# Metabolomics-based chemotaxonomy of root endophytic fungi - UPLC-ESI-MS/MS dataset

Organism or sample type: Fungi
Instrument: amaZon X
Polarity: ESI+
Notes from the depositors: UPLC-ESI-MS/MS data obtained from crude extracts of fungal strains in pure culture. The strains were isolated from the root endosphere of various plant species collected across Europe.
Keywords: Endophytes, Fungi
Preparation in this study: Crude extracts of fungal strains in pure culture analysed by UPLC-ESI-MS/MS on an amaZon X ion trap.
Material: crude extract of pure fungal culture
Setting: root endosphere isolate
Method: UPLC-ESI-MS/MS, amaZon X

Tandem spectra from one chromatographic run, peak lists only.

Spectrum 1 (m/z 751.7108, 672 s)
Mass  abundance
238.928  0.06
473.147  0.08
510.046  0.07
545.322  0.07
553.481  0.06
570.398  0.07
588.368  0.09
631.427  1.00
632.300  0.43
632.563  0.06
633.348  0.09
709.218  0.13
711.266  0.07
733.225  0.13

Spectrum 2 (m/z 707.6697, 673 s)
Mass  abundance
232.998  0.07
278.928  0.07
399.116  0.13
464.179  0.09
483.303  0.09
587.297  1.00
587.754  0.08
588.284  0.16
606.178  0.12
607.343  0.23
627.112  0.07
689.256  0.14
691.208  0.14
693.210  0.08

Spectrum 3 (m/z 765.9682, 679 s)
Mass  abundance
352.429  0.22
413.928  0.28
446.522  0.34
487.229  0.41
498.849  0.23
569.137  1.00
570.107  0.33
600.241  0.24
633.366  0.28
668.366  0.22
683.372  0.33
708.554  0.33
721.832  0.33
747.352  0.21

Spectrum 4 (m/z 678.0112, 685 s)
Mass  abundance
268.990  0.34
396.068  0.35
396.990  0.64
424.975  0.39
426.900  0.42
460.746  0.49
462.921  0.65
481.053  0.90
555.056  0.45
579.261  0.35
597.285  1.00
598.073  0.56
633.322  0.52
660.289  0.96

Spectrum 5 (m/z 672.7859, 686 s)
Mass  abundance
263.926  0.18
369.206  0.24
385.928  0.15
391.001  0.17
393.084  0.16
398.934  0.24
408.081  0.56
409.030  0.46
415.067  0.19
439.123  0.31
459.110  1.00
609.397  0.20
646.537  0.24
655.459  0.29

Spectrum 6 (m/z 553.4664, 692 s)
Mass  abundance
247.146  0.04
308.178  0.12
319.054  0.05
402.896  0.05
418.871  1.00
419.925  0.44
420.896  0.08
432.834  0.08
433.803  0.05
525.022  0.09
536.241  0.14
537.262  0.09

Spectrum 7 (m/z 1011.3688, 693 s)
Mass  abundance
481.136  0.22
482.144  0.03
553.124  1.00
554.086  0.23
1009.727  0.03

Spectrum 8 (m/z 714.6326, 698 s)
Mass  abundance
622.387  0.03
640.369  0.46
641.339  0.31
666.369  0.04
694.418  0.04
695.155  0.05
695.509  0.11
696.395  1.00
696.701  0.04
697.342  0.46

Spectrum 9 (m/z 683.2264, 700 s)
Mass  abundance
353.102  1.00
354.054  0.10
666.624  0.14

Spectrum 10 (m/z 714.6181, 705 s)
Mass  abundance
267.975  0.03
433.185  0.05
434.029  0.03
435.142  0.06
597.487  0.03
640.306  0.37
641.320  0.18
666.315  0.07
667.453  0.03
695.286  0.07
695.848  0.09
696.388  1.00
697.025  0.11
697.330  0.21

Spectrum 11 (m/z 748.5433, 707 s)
Mass  abundance
353.063  0.08
387.926  0.07
389.054  0.06
462.084  0.07
463.051  0.06
465.084  0.06
485.991  0.06
510.051  1.00
511.023  0.33
591.385  0.13
674.357  0.09
703.468  0.08
729.340  0.08
730.413  0.08

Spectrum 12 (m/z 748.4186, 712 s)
Mass  abundance
463.960  0.35
509.193  0.18
510.067  1.00
510.928  0.23
511.300  0.21
512.088  0.18
572.814  0.27
576.682  0.19
591.337  0.25
704.439  0.34
724.274  0.19
730.258  0.32
730.647  0.20
732.681  0.19

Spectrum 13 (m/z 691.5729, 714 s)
Mass  abundance
200.866  0.68
408.991  0.51
432.928  0.59
451.266  0.59
452.035  0.77
572.366  0.54
605.209  0.62
607.978  0.63
608.979  0.83
610.898  0.71
645.282  0.50
672.179  0.67
672.445  0.84
673.525  1.00

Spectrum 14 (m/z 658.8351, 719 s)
Mass  abundance
316.116  0.11
374.084  0.14
378.709  0.19
379.118  0.14
379.850  0.32
380.151  1.00
381.178  0.25
413.897  0.14
464.214  0.15
465.054  0.14
616.539  0.22
639.084  0.14
641.128  0.17
642.211  0.15

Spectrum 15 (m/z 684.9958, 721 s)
Mass  abundance
260.890  0.05
282.061  0.06
299.146  0.03
589.273  0.03
632.593  0.03
648.652  0.14
649.557  0.03
666.562  1.00
667.207  0.04
667.584  0.44
668.542  0.11

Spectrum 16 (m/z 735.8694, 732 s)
Mass  abundance
363.053  0.38
398.993  0.40
455.965  0.55
558.362  0.37
559.147  0.51
559.618  0.39
607.375  1.00
653.119  0.51
672.217  0.35
689.478  0.60
698.451  0.49
700.528  0.37
716.352  0.88
718.346  0.70

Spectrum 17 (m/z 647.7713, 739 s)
Mass  abundance
328.946  0.54
346.896  0.35
368.006  0.25
380.156  0.25
385.020  0.27
441.064  1.00
441.993  0.37
442.163  0.32
485.274  0.24
535.149  0.23
591.329  0.70
592.142  0.30
628.426  0.36
629.439  0.30

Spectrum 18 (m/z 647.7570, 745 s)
Mass  abundance
234.836  0.39
329.000  0.22
384.990  0.37
419.006  0.23
421.052  0.33
441.092  1.00
442.277  0.35
565.123  0.37
566.961  0.41
591.333  0.27
592.323  0.60
628.480  0.65
629.440  0.30
631.512  0.53

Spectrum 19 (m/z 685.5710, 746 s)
Mass  abundance
260.982  0.03
404.947  0.05
648.573  0.10
649.583  0.04
666.630  1.00
667.615  0.47
668.594  0.10

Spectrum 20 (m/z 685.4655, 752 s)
Mass  abundance
355.209  0.03
405.113  0.03
648.609  0.07
649.721  0.05
666.641  1.00
667.602  0.37
667.791  0.08
668.599  0.13
669.381  0.04

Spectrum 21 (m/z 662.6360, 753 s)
Mass  abundance
377.171  0.06
380.140  1.00
381.122  0.36
382.094  0.06
424.077  0.07
495.090  0.16
496.160  0.23
551.176  0.38
552.264  0.06
575.178  0.06
607.211  0.26
608.271  0.10
626.191  0.14
644.804  0.07

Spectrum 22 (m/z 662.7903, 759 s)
Mass  abundance
380.111  0.34
381.013  0.14
451.062  0.17
473.085  0.11
489.196  0.10
494.982  0.14
496.172  0.10
551.244  0.33
552.213  0.30
607.340  0.52
617.387  0.12
626.331  0.35
644.363  1.00
645.384  0.51

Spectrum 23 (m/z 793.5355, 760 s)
Mass  abundance
511.182  0.04
513.263  0.20
514.101  0.04
515.266  0.04
555.230  0.05
619.336  0.03
621.445  0.09
709.281  0.03
710.375  0.16
711.317  0.30
712.266  0.12
753.296  0.05
791.545  0.04
793.527  1.00

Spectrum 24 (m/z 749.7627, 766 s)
Mass  abundance
341.156  0.24
373.147  0.05
491.232  0.05
493.206  0.07
568.295  0.05
568.713  0.05
569.309  0.08
570.347  0.05
688.492  0.07
706.487  0.05
709.297  1.00
731.079  0.05
731.453  0.05
732.374  0.07

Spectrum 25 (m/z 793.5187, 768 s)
Mass  abundance
381.117  1.00
381.828  0.09
382.080  0.36
433.054  0.05
511.139  0.10
512.236  0.07
513.169  0.47
514.198  0.16
621.412  0.17
709.295  0.19
710.352  0.13
711.246  0.24
712.367  0.08
793.522  0.36

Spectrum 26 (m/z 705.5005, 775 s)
Mass  abundance
406.116  0.13
451.187  0.38
451.866  0.17
478.179  0.21
487.272  0.14
505.143  0.13
642.415  0.19
645.460  0.38
659.337  0.17
670.413  0.14
671.022  0.17
686.335  0.53
688.460  0.20
705.492  1.00

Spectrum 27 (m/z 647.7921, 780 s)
Mass  abundance
234.903  0.10
290.888  0.18
291.054  0.12
328.895  0.12
329.986  0.10
346.959  0.09
366.908  0.06
385.000  0.40
386.099  0.15
441.043  1.00
442.108  0.26
479.113  0.07
591.302  0.42
592.283  0.18

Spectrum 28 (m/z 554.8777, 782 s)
Mass  abundance
247.116  0.22
270.163  0.85
283.060  0.43
284.239  0.11
289.116  0.17
298.112  0.72
311.164  1.00
312.195  0.27
314.115  0.15
400.990  0.12
409.654  0.25
442.210  0.17
508.272  0.26
509.149  0.15

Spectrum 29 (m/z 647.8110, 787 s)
Mass  abundance
234.886  0.16
272.994  0.06
290.960  0.18
329.006  0.24
347.004  0.16
348.022  0.07
384.994  0.27
386.084  0.11
441.050  1.00
442.076  0.40
535.173  0.11
591.300  0.57
592.243  0.20
593.355  0.04

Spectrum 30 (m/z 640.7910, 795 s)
Mass  abundance
258.116  0.05
283.116  1.00
284.014  0.09
284.280  0.05
300.678  0.09
377.209  0.08
384.147  0.06
430.053  0.06
564.337  0.07
606.491  0.11
622.053  0.15
622.403  0.09
623.709  0.05
625.264  0.05

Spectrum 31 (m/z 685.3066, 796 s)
Mass  abundance
630.603  0.05
648.523  0.11
649.727  0.04
666.579  1.00
666.845  0.05
667.611  0.50
668.520  0.10

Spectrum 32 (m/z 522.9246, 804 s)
Mass  abundance
270.142  1.00
271.092  0.09
271.308  0.04
272.241  0.05
296.241  0.09
298.198  0.85
299.209  0.14
408.210  0.04
507.054  0.04

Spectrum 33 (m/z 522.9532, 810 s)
Mass  abundance
254.178  0.19
270.201  0.94
271.115  0.25
298.097  1.00
299.085  0.11
485.023  0.08
504.328  0.04
507.270  0.11

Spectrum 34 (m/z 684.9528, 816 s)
Mass  abundance
282.040  0.04
342.149  0.03
404.023  0.03
615.365  0.17
616.420  0.05
648.511  0.04
649.511  0.04
666.608  1.00
667.592  0.43
668.631  0.05

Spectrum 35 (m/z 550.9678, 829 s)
Mass  abundance
189.007  0.14
282.866  0.18
295.928  0.10
296.132  0.15
298.246  1.00
298.902  0.13
299.261  0.20
299.990  0.08
300.246  0.13
307.053  0.07
380.151  0.07
477.084  0.11
531.398  0.10
535.210  0.07

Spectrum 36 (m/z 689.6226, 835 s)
Mass  abundance
236.960  0.76
272.805  0.57
377.084  0.43
399.147  0.53
426.959  0.48
433.991  0.46
475.116  0.55
517.261  1.00
532.343  0.39
576.428  0.84
642.522  0.72
654.615  0.55
670.334  0.33
672.440  0.34

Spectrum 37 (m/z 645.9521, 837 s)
Mass  abundance
310.678  0.51
352.980  0.72
401.209  0.23
433.056  0.29
441.029  0.95
441.213  0.80
534.176  0.44
535.209  0.95
565.510  0.23
578.397  0.36
591.272  0.30
602.240  0.21
628.554  0.76
629.085  1.00

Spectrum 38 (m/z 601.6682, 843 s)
Mass  abundance
170.991  0.24
177.146  0.29
221.085  0.23
247.090  0.31
263.110  0.52
265.116  0.74
318.959  0.28
528.329  0.26
564.553  0.42
582.023  0.55
582.436  1.00
582.567  0.45
583.455  0.44
584.408  0.35

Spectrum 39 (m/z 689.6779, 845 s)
Mass  abundance
225.022  0.76
256.959  0.55
391.030  0.95
410.209  0.59
411.053  0.47
434.272  0.57
475.147  0.40
485.085  0.67
492.397  0.93
551.490  0.77
557.240  0.44
573.304  0.42
591.366  0.52
661.450  1.00

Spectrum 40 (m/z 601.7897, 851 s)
Mass  abundance
176.991  0.56
194.959  0.57
205.090  0.70
245.147  0.57
265.031  1.00
283.084  0.71
301.068  0.58
335.991  0.76
434.240  0.76
518.335  0.69
527.462  0.88
546.584  0.63
565.178  0.65
582.448  0.61

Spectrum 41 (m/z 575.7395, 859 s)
Mass  abundance
161.053  0.22
187.022  0.39
207.083  0.12
283.178  0.18
301.084  0.61
301.928  0.18
313.147  0.19
318.991  1.00
322.022  0.17
323.990  0.17
495.053  0.44
502.491  0.19
518.210  0.28
558.396  0.15

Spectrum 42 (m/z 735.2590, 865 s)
Mass  abundance
385.085  0.71
386.184  0.14
501.254  0.55
502.177  0.83
503.333  0.14
519.127  0.36
520.132  0.30
534.026  0.16
653.384  0.66
653.915  0.30
654.319  1.00
655.080  0.25
716.535  0.23
733.419  0.28

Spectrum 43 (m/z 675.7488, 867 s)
Mass  abundance
255.991  1.00
389.866  0.37
390.804  0.98
407.084  0.61
418.087  0.61
467.053  0.56
531.147  0.37
541.273  0.68
548.866  0.41
619.147  0.53
622.460  0.39
640.116  0.61
643.366  0.43
670.837  0.90

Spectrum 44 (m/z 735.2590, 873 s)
Mass  abundance
267.272  0.19
292.991  0.18
385.084  0.23
399.832  0.17
440.147  0.16
501.244  0.15
520.210  0.22
521.209  0.18
651.237  0.18
654.448  0.53
699.335  0.15
704.931  0.20
715.584  0.15
733.389  1.00

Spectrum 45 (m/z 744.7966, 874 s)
Mass  abundance
551.318  0.04
607.302  0.30
608.306  0.15
609.358  0.04
663.397  1.00
664.330  0.40
665.354  0.09

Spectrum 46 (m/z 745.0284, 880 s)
Mass  abundance
607.327  0.15
608.313  0.05
663.379  1.00
664.349  0.41
665.355  0.13

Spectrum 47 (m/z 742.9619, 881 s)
Mass  abundance
607.280  0.11
608.263  0.03
663.388  1.00
664.361  0.29

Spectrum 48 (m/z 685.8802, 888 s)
Mass  abundance
406.084  0.24
420.959  0.32
423.804  0.69
428.959  0.38
430.991  1.00
544.365  0.30
598.523  0.89
603.272  0.25
616.334  0.49
666.446  0.56
667.396  0.59
667.664  0.44
668.959  0.28
670.522  0.40

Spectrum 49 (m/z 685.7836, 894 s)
Mass  abundance
234.033  0.52
348.961  0.60
462.178  1.00
471.053  0.55
480.116  0.53
489.210  0.26
504.023  0.26
561.335  0.31
589.302  0.33
598.115  0.29
615.678  0.26
616.480  0.60
627.366  0.93
641.241  0.33

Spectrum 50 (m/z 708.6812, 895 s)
Mass  abundance
552.183  0.04
607.299  0.25
608.330  0.15
609.024  0.04
641.456  0.16
663.359  1.00
664.365  0.36
664.602  0.04
665.432  0.05

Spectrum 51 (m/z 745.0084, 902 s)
Mass  abundance
463.078  0.06
552.335  0.07
607.478  0.06
608.337  0.13
663.101  0.15
663.439  0.22
663.935  0.06
664.362  1.00
665.412  0.28
666.053  0.09
667.004  0.07
699.304  0.06
729.397  0.11
742.772  0.09

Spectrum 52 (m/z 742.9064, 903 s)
Mass  abundance
603.274  0.03
607.312  0.09
608.255  0.13
663.381  1.00
664.365  0.45
665.376  0.09
724.584  0.04

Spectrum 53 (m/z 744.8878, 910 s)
Mass  abundance
481.084  0.05
543.022  0.09
608.427  0.04
609.463  0.07
657.399  0.10
661.148  0.14
662.252  0.04
663.271  0.21
664.394  1.00
665.383  0.27
667.397  0.23
709.709  0.04
743.022  0.08
743.379  0.07

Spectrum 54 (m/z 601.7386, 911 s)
Mass  abundance
265.178  0.03
321.272  0.04
341.209  0.03
349.011  1.00
350.087  0.13
545.435  0.18
583.241  0.07
584.178  0.05
584.435  0.05

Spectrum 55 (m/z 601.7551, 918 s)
Mass  abundance
221.052  0.04
269.002  0.20
318.959  0.40
348.976  1.00
349.961  0.06
350.150  0.17
459.249  0.12
460.147  0.12
470.148  0.15
472.371  0.13
485.241  0.14
586.212  0.32

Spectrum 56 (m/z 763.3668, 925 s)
Mass  abundance
413.080  0.38
414.140  0.20
529.230  0.39
530.227  0.99
547.146  0.28
547.990  0.23
548.257  0.56
549.289  0.19
663.335  0.12
681.351  0.66
682.179  1.00
682.406  0.86
683.081  0.31
683.476  0.19

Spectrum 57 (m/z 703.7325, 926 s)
Mass  abundance
311.113  0.30
339.008  0.56
389.008  1.00
389.890  0.56
390.150  0.36
418.943  0.65
424.898  0.29
522.209  0.32
569.355  0.75
578.335  0.71
621.303  0.78
657.515  0.64
673.441  0.71
685.526  0.42

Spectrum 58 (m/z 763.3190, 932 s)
Mass  abundance
354.178  0.26
414.167  0.32
481.334  0.36
531.178  0.48
546.210  0.37
565.147  0.32
648.428  0.38
678.953  0.45
679.245  0.81
679.481  0.44
680.447  1.00
680.810  0.41
682.184  0.30
682.869  0.27

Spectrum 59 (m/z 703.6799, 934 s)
Mass  abundance
308.897  0.58
401.022  0.39
421.210  0.48
451.022  0.76
503.067  1.00
587.304  0.35
621.148  0.65
657.429  0.54
658.335  0.50
658.564  0.28
672.411  0.44
673.334  0.33
685.544  0.86
685.816  0.31

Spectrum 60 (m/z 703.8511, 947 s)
Mass  abundance
262.995  0.11
263.834  0.22
284.889  0.13
418.963  0.74
419.963  0.36
452.098  0.15
569.261  1.00
569.427  0.27
570.250  0.47
621.235  0.20
623.319  0.24
636.428  0.11
657.468  0.21
672.505  0.27

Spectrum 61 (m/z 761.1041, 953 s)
Mass  abundance
561.214  0.03
681.415  1.00
682.368  0.31
682.586  0.07
682.861  0.10
683.246  0.04
683.521  0.06
759.354  0.04

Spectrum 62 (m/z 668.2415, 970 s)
Mass  abundance
586.306  0.38
587.329  1.00
588.374  0.22

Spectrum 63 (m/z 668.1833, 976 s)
Mass  abundance
311.084  0.03
418.927  0.11
452.147  0.05
461.179  0.09
544.366  0.05
556.991  0.12
586.353  0.32
586.532  0.05
587.347  1.00
587.839  0.09
588.377  0.12
589.178  0.09
632.460  0.09
639.522  0.17
